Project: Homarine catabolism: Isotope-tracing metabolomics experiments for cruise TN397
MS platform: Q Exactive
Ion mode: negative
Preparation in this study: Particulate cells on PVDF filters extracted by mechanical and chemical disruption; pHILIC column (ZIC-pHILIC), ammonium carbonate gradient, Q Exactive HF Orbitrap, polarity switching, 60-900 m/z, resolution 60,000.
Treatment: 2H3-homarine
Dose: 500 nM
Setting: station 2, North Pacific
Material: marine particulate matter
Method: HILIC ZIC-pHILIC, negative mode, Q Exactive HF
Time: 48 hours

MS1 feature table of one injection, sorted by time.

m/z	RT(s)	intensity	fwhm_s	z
101.0234	5	6.3e5	4	-
100.0030	5	5.5e5	3	-
87.0189	5	5.1e5	4	-
88.0029	5	5.0e5	8	-
115.0391	5	4.8e5	5	-
110.0237	5	4.5e5	4	-
84.0080	5	4.4e5	4	-
85.0396	5	3.0e5	4	-
112.0030	5	2.6e5	3	-
129.0548	5	1.8e5	7	-
150.0666	6	6.1e5	3	-
112.9983	6	5.9e5	5	-
149.0461	6	5.5e5	3	-
140.0457	6	5.2e5	3	-
175.0620	6	5.1e5	3	-
162.0667	6	4.8e5	3	-
94.0288	6	4.7e5	4	-
138.0301	6	4.6e5	4	-
128.0344	6	4.1e5	4	-
138.0665	6	4.0e5	3	-
187.0621	6	3.9e5	3	-
112.0394	6	3.6e5	4	-
84.0193	6	3.6e5	4	-
193.0728	6	3.1e5	4	-
126.0300	6	3.1e5	3	-
117.0186	6	3.0e5	8	-
189.0778	6	2.9e5	3	-
135.0303	6	2.9e5	3	-
104.0244	6	2.6e5	10	-
173.0463	6	2.5e5	3	-
202.0733	6	2.5e5	3	-
137.0460	6	2.5e5	3	-
135.0555	6	2.5e5	3	-
89.0233	6	2.3e5	9	-
190.0731	6	2.1e5	7	-
154.0615	6	2.1e5	3	-
99.0553	6	1.9e5	5	-
79.0290	6	1.8e5	3	-
201.0779	6	1.6e5	3	-
92.0325	6	1.6e5	3	-
174.0668	6	1.4e5	5	-
188.0574	6	1.4e5	8	-
115.0291	6	1.2e5	11	-
142.0402	6	1.2e5	8	-
84.0444	6	1.1e5	14	-
129.0185	6	8.9e4	7	-
93.0448	6	8.9e4	38	-
147.0556	6	8.4e4	7	-
128.0095	6	6.1e4	13	-
186.0029	6	5.0e4	5	-
152.9169	7	3.5e5	4	-
61.0048	7	7.3e4	9	-
115.0027	8	2.3e5	6	-
196.9230	8	2.2e5	11	-
97.9584	9	5.0e5	80	-
100.9846	9	4.8e5	19	-
63.9914	9	1.7e5	13	-
61.0359	9	1.2e5	34	-
314.8773	9	1.0e5	7	-
336.8595	9	9.1e4	23	-
180.9420	9	9.0e4	12	-
129.0449	9	5.5e4	8	-
158.9339	10	3.1e5	17	-
154.9180	10	1.2e5	13	-
117.0448	10	1.1e5	8	-
210.0784	10	1.0e5	28	-
155.0356	10	9.9e4	6	-
74.9608	10	9.7e4	12	-
80.0243	10	9.5e4	10	-
120.9369	10	9.4e4	11	-
176.0825	10	9.1e4	15	-
112.0143	10	9.1e4	36	-
66.0166	10	7.5e4	14	-
134.0590	10	6.9e4	7	-
143.0353	10	6.8e4	32	-
230.1048	10	6.3e4	20	-
123.5780	10	5.6e4	10	-
61.0099	10	5.6e4	6	-
134.0715	11	2.4e5	8	-
61.0024	11	1.1e5	8	-
157.0115	11	6.1e4	16	-
62.9842	12	1.1e5	14	-
213.0891	13	7.9e4	7	-
97.0032	13	4.7e4	12	-
88.9870	14	1.6e5	44	-
61.0270	14	1.0e5	11	-
122.9666	14	7.8e4	22	-
260.8736	14	4.9e4	10	-
144.9746	14	1.1e5	30	-
80.0107	15	1.8e5	80	-
187.0733	15	6.5e4	13	-
97.9721	15	5.7e4	25	-
237.0896	15	4.5e4	8	-
114.9353	16	8.5e4	15	-
68.0243	17	8.8e4	22	-
95.9751	17	7.9e4	11	-
203.0935	17	7.5e4	16	-
293.1766	17	6.7e4	13	-
199.1702	17	5.4e4	7	-
112.0507	18	9.4e4	21	-
149.0826	18	9.1e4	11	-
93.0277	18	6.4e4	27	-
96.9086	19	2.1e5	4	-
97.0087	20	1.8e5	6	-
117.0448	21	6.1e4	28	-
314.8774	21	5.8e4	11	-
110.0714	22	8.0e4	17	-
117.0911	22	5.9e4	7	-
149.0541	22	4.8e4	8	-
227.1879	22	4.7e4	8	-
176.0573	24	6.0e4	14	-
124.0871	24	4.5e4	5	-
239.1061	25	8.7e4	36	-
199.0735	25	7.4e4	40	-
125.0711	25	5.8e4	10	-
96.9412	26	9.4e4	43	-
168.0496	26	7.2e4	20	-
176.0825	26	6.8e4	5	-
62.9843	26	6.6e4	7	-
61.0270	27	1.3e5	20	-
134.0590	27	6.7e4	14	-
97.0032	27	4.7e4	5	-
284.2681	28	1.1e5	64	-
201.0779	28	8.4e4	25	-
228.0890	28	6.5e4	14	-
218.1046	28	5.2e4	11	-
227.1806	28	4.5e4	5	-
473.2834	28	4.4e4	8	-
157.0513	29	5.7e5	11	-
171.0671	29	5.5e5	11	-
186.0780	29	4.4e5	8	-
146.0716	29	3.3e5	11	-
172.0623	29	3.0e5	15	-
161.0827	29	2.7e5	10	-
173.0827	29	2.4e5	27	-
198.0783	29	2.3e5	25	-
184.0624	29	1.4e5	11	-
200.0939	29	1.4e5	5	-
213.0893	29	1.3e5	24	-
158.0717	29	1.2e5	10	-
156.0561	29	1.2e5	37	-
191.0935	29	1.1e5	11	-
146.0465	29	1.1e5	14	-
155.0356	29	9.6e4	25	-
150.0301	29	9.0e4	24	-
178.0617	29	8.9e4	14	-
105.9824	29	8.0e4	9	-
215.0096	29	6.6e4	12	-
158.0353	29	5.7e4	18	-
248.7666	30	8.7e4	5	-
96.9089	31	2.3e5	5	-
249.1782	31	6.6e4	13	-
61.0175	32	5.7e5	19	-
61.0033	33	9.9e4	7	-
406.0164	33	4.7e4	9	-
235.1215	34	9.7e4	47	-
121.0591	35	7.3e4	22	-
214.0803	35	7.0e4	25	-
228.0699	35	5.7e4	11	-
132.0387	35	5.3e4	12	-
96.7135	35	4.9e4	11	-
135.9701	37	1.0e5	47	-
164.0460	37	7.6e4	29	-
196.0626	37	7.6e4	18	-
131.0435	37	7.2e4	16	-
115.0027	37	7.2e4	43	-
199.1702	37	5.3e4	13	-
97.2056	37	4.6e4	25	-
61.0044	37	9.2e4	11	-
170.9963	37	6.7e4	25	-
125.0708	37	6.1e4	5	-
74.9608	37	5.2e4	6	-
123.0303	37	4.8e4	9	-
95.9751	38	6.6e4	12	-
61.0089	38	5.7e4	11	-
97.9632	39	1.2e5	87	-
61.0270	39	1.0e5	26	-
112.0506	40	6.8e4	9	-
100.0029	40	6.4e4	13	-
222.9700	40	5.8e4	14	-
203.0937	40	5.1e4	6	-
211.0735	41	5.6e4	7	-
116.0344	41	5.4e4	7	-
68.0243	42	7.4e4	9	-
473.2833	43	4.9e4	9	-
63.9995	45	1.1e5	129	-
146.0464	45	7.7e4	15	-
126.0299	46	6.4e4	10	-
122.9666	46	4.9e4	15	-
143.0354	47	6.4e4	10	-
141.0007	48	8.7e4	25	-
114.9350	48	6.3e4	13	-
149.0826	49	4.6e4	8	-
129.0549	50	5.3e4	7	-
180.9420	50	5.0e4	7	-
96.9087	51	2.0e5	19	-
83.0433	51	4.5e4	13	-
97.0100	52	1.2e5	10	-
96.9414	52	9.9e4	64	-
314.8774	52	5.1e4	10	-
61.0361	54	1.1e5	10	-
293.1765	56	7.2e4	34	-
211.0734	56	5.5e4	5	-
125.0711	57	5.4e4	14	-
97.0088	58	1.5e5	12	-
148.0621	58	1.5e5	10	-
160.0622	58	1.2e5	27	-
188.0937	58	1.1e5	5	-
203.0936	58	8.1e4	8	-
188.0574	58	6.9e4	32	-
169.0515	58	6.8e4	10	-
146.0545	58	6.6e4	9	-
187.0733	58	6.1e4	31	-
149.0825	58	5.7e4	6	-
93.0447	58	5.7e4	18	-
229.0843	58	5.2e4	6	-
227.1050	58	5.1e4	5	-
178.0618	58	5.0e4	6	-
249.1783	59	7.1e4	15	-
248.7665	60	8.3e4	19	-
157.0115	60	5.7e4	15	-
473.2834	60	5.0e4	8	-
61.0273	62	1.0e5	11	-
174.9370	63	4.7e4	14	-
180.9421	64	6.2e4	22	-
218.9054	64	5.6e4	27	-
116.0343	65	5.2e4	18	-
126.0300	66	5.7e4	15	-
336.3279	67	8.1e4	25	-
239.1402	67	7.6e4	66	-
138.0301	68	8.0e4	39	-
94.0036	68	6.7e4	18	-
100.0029	68	6.2e4	33	-
228.0889	68	5.4e4	15	-
158.0353	69	4.5e4	4	-
201.0892	70	5.0e4	6	-
191.0935	71	8.5e4	24	-
112.0506	71	7.2e4	5	-
230.1048	71	5.7e4	6	-
99.0553	71	4.5e4	19	-
129.0297	72	8.3e4	24	-
188.0935	72	8.0e4	9	-
311.1692	72	7.2e4	15	-
61.0100	72	7.1e4	26	-
199.0735	72	5.9e4	10	-
164.0460	72	5.2e4	6	-
429.0738	72	4.5e4	6	-
297.1534	73	2.9e5	10	-
119.0355	73	8.5e4	12	-
137.0712	73	5.4e4	16	-
96.0444	73	5.4e4	16	-
108.0324	73	4.9e4	7	-
426.9685	74	9.0e4	12	-
112.0394	74	7.6e4	19	-
115.0503	74	5.8e4	14	-
99.0441	74	4.6e4	9	-
265.1485	75	2.8e5	10	-
129.0548	75	6.9e4	25	-
93.0277	76	6.0e4	38	-
96.7134	76	4.7e4	10	-
80.0243	77	9.6e4	17	-
337.0158	77	7.5e4	6	-
110.0713	77	5.9e4	8	-
131.0434	77	5.5e4	9	-
115.0027	77	4.8e4	5	-
151.0506	77	4.7e4	13	-
351.0455	77	1.8e5	7	-
249.1860	77	1.1e5	13	-
343.2285	77	1.1e5	12	-
110.0238	77	6.2e4	12	-
166.0617	77	5.9e4	16	-
336.8596	77	5.6e4	6	-
401.0281	77	5.6e4	7	-
227.2017	78	5.8e5	13	1
273.1864	78	4.6e5	11	1
317.2127	78	2.6e5	11	1
251.2019	78	2.5e5	10	-
275.2021	78	1.9e5	13	1
301.0486	78	1.9e5	6	-
315.0643	78	1.8e5	6	-
287.0330	78	1.1e5	6	-
365.0612	78	8.1e4	8	-
313.1816	78	7.8e4	10	-
239.1290	78	6.9e4	8	-
417.0230	78	6.8e4	8	-
379.0768	78	5.2e4	6	-
295.2284	78	4.7e4	6	-
249.0456	78	4.5e4	9	-
146.0464	79	1.2e5	11	-
142.0402	79	1.1e5	31	-
117.0448	79	1.1e5	14	-
199.0736	79	9.2e4	11	-
146.0545	79	9.0e4	23	-
201.0779	79	8.8e4	17	-
196.0626	79	8.6e4	17	-
187.0733	79	8.5e4	14	-
114.9352	79	8.2e4	35	-
147.0304	79	7.9e4	21	-
150.0302	79	7.9e4	13	-
121.0591	79	7.8e4	20	-
176.0825	79	7.7e4	22	-
227.1051	79	7.6e4	8	-
96.9416	79	7.5e4	29	-
200.0575	79	7.2e4	19	-
143.0355	79	7.0e4	14	-
94.0036	79	6.7e4	24	-
211.0736	79	6.0e4	5	-
136.8909	79	5.5e4	10	-
66.0085	80	5.7e5	18	-
122.0350	80	5.0e5	10	-
138.0665	80	3.5e5	9	-
137.0461	80	1.1e5	7	-
168.9889	80	1.1e5	5	-
236.0961	80	7.9e4	5	-
149.0826	80	7.0e4	14	-
325.2027	80	6.4e4	11	-
201.0891	80	6.4e4	9	-
248.0803	81	4.3e5	14	2
289.1815	81	3.8e5	9	1
291.1971	81	3.1e5	9	-
225.1860	81	3.1e5	10	-
309.1712	81	2.7e5	7	-
237.0357	81	2.0e5	5	-
323.2234	81	1.9e5	14	-
104.0244	81	1.7e5	42	-
221.1547	81	1.4e5	9	-
205.1233	81	1.3e5	7	-
215.1652	81	1.2e5	8	-
213.1859	81	1.2e5	11	-
337.2394	81	1.1e5	13	-
223.1704	81	1.0e5	8	-
197.1544	81	1.0e5	7	-
331.1922	81	9.7e4	18	-
309.2077	81	6.1e4	8	-
195.1388	81	5.6e4	5	-
93.0196	81	4.8e4	11	-
185.1542	82	2.1e5	7	-
269.2128	82	1.5e5	12	-
359.2235	82	1.4e5	13	-
273.0031	82	1.1e5	5	-
267.1969	82	1.1e5	10	-
155.0357	82	1.0e5	13	-
353.0107	82	9.0e4	5	-
241.1449	82	7.9e4	5	-
61.0039	82	6.1e4	5	-
193.0728	82	6.0e4	10	-
249.0780	82	5.9e4	6	-
95.9750	82	5.2e4	7	-
329.1762	82	4.4e4	7	-
100.9845	83	2.4e5	17	-
241.0724	83	1.8e5	13	2
377.2339	83	9.8e4	11	-
315.1969	83	7.9e4	9	-
207.0515	83	7.5e4	9	-
222.9700	83	6.1e4	19	-
243.1967	83	5.8e4	8	-
285.2076	83	5.4e4	9	-
203.0135	84	9.6e4	5	-
401.0884	84	7.8e4	5	-
333.2078	85	2.6e5	14	-
263.1657	85	1.7e5	8	-
194.0433	85	1.5e5	9	-
97.0087	85	1.3e5	22	-
305.1764	85	1.1e5	8	-
179.0708	85	1.1e5	6	-
164.0460	85	9.5e4	13	-
139.0167	85	8.7e4	6	-
349.2026	85	8.3e4	14	-
249.1786	85	6.0e4	14	-
162.9818	86	5.8e5	5	-
116.0245	86	3.0e5	13	-
118.9916	86	1.9e5	5	-
187.1336	86	1.2e5	10	-
307.1920	86	9.7e4	13	-
169.0514	86	9.0e4	20	-
353.2339	86	8.9e4	9	-
259.1919	86	7.8e4	8	-
248.7661	87	6.0e4	13	-
165.0915	88	2.0e5	6	-
96.9086	88	1.4e5	11	-
213.1494	88	1.0e5	8	-
117.0200	88	5.7e4	6	-
117.0911	88	5.7e4	8	-
126.0300	88	5.0e4	9	-
173.1178	89	1.9e5	8	-
288.9981	89	1.4e5	5	-
199.1338	89	1.1e5	9	-
167.1071	89	8.1e4	9	-
61.0090	89	6.2e4	9	-
313.1452	89	1.4e5	11	-
199.0431	89	9.6e4	4	-
221.0818	90	1.6e5	6	-
177.0916	90	1.4e5	6	-
61.0359	90	7.8e4	8	-
347.1874	90	7.3e4	9	-
351.2183	91	1.5e5	11	-
193.5512	91	9.2e4	8	-
212.0162	91	6.6e4	7	-
225.0074	92	2.5e5	6	-
208.9899	92	1.4e5	6	-
